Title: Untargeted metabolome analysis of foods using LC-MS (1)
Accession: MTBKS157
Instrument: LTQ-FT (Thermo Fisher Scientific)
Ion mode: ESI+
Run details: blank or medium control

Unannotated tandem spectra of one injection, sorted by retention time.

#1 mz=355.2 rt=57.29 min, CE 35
Mz 314.0; rel 29
Mz 319.2; rel 52
Mz 325.3; rel 14
Mz 331.7; rel 28
Mz 337.3; rel 100

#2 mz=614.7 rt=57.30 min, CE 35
Mz 415.1; rel 100
Mz 569.9; rel 24
Mz 596.2; rel 22
Mz 597.1; rel 35

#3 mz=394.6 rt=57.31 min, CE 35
Mz 182.6; rel 54
Mz 222.9; rel 12
Mz 307.1; rel 31
Mz 333.5; rel 14
Mz 365.2; rel 38
Mz 376.3; rel 80
Mz 377.5; rel 100
Mz 381.8; rel 38

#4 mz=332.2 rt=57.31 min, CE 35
Mz 87.8; rel 25
Mz 193.0; rel 24
Mz 203.1; rel 14
Mz 207.3; rel 36
Mz 207.9; rel 15
Mz 213.0; rel 43
Mz 223.0; rel 41
Mz 234.8; rel 29
Mz 242.9; rel 16
Mz 283.2; rel 60
Mz 286.2; rel 46
Mz 296.8; rel 43
Mz 301.1; rel 68
Mz 313.9; rel 100
Mz 314.8; rel 67

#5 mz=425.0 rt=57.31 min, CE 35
Mz 135.1; rel 6
Mz 137.1; rel 6
Mz 215.2; rel 12
Mz 266.9; rel 6
Mz 290.7; rel 8
Mz 307.4; rel 10
Mz 379.1; rel 10
Mz 389.2; rel 10
Mz 406.9; rel 100

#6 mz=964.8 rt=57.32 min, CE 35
Mz 306.9; rel 93
Mz 902.5; rel 100

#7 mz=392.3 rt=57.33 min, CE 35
Mz 144.7; rel 14
Mz 149.1; rel 92
Mz 150.1; rel 80
Mz 167.1; rel 29
Mz 167.8; rel 13
Mz 175.4; rel 19
Mz 189.0; rel 24
Mz 260.6; rel 42
Mz 261.8; rel 17
Mz 278.1; rel 27
Mz 279.2; rel 82
Mz 280.0; rel 51
Mz 290.8; rel 15
Mz 325.3; rel 15
Mz 328.1; rel 17
Mz 343.2; rel 18
Mz 351.1; rel 23
Mz 357.0; rel 73
Mz 362.6; rel 22
Mz 374.0; rel 21
Mz 375.1; rel 100
Mz 379.8; rel 12

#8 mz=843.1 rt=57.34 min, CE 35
Mz 657.2; rel 6
Mz 712.1; rel 20
Mz 742.9; rel 100
Mz 756.6; rel 20
Mz 787.0; rel 19
Mz 796.9; rel 15
Mz 814.6; rel 25
Mz 826.1; rel 22
Mz 829.0; rel 20
Mz 843.3; rel 22

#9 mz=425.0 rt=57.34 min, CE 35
Mz 125.0; rel 12
Mz 217.0; rel 21
Mz 221.1; rel 20
Mz 243.1; rel 8
Mz 245.5; rel 29
Mz 254.9; rel 13
Mz 262.0; rel 30
Mz 263.5; rel 28
Mz 309.2; rel 16
Mz 313.2; rel 13
Mz 338.7; rel 34
Mz 357.3; rel 19
Mz 365.3; rel 61
Mz 372.8; rel 8
Mz 381.4; rel 30
Mz 401.2; rel 44
Mz 406.2; rel 43
Mz 407.2; rel 100

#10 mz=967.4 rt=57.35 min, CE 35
Mz 571.5; rel 47
Mz 583.6; rel 43
Mz 740.3; rel 33
Mz 858.6; rel 19
Mz 868.5; rel 33
Mz 920.6; rel 19
Mz 948.5; rel 100
Mz 951.7; rel 34

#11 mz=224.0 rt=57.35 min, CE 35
Mz 161.8; rel 4
Mz 168.0; rel 4
Mz 177.9; rel 15
Mz 183.0; rel 100
Mz 201.0; rel 4
Mz 207.1; rel 36
Mz 208.0; rel 8

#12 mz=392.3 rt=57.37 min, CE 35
Mz 143.5; rel 6
Mz 144.9; rel 27
Mz 149.0; rel 58
Mz 150.0; rel 29
Mz 166.8; rel 23
Mz 168.0; rel 24
Mz 170.9; rel 8
Mz 175.0; rel 11
Mz 207.2; rel 8
Mz 212.7; rel 12
Mz 279.1; rel 33
Mz 279.9; rel 32
Mz 296.9; rel 18
Mz 301.0; rel 7
Mz 329.1; rel 18
Mz 347.1; rel 11
Mz 351.4; rel 17
Mz 356.8; rel 48
Mz 357.4; rel 24
Mz 371.4; rel 26
Mz 374.1; rel 100
Mz 374.9; rel 24
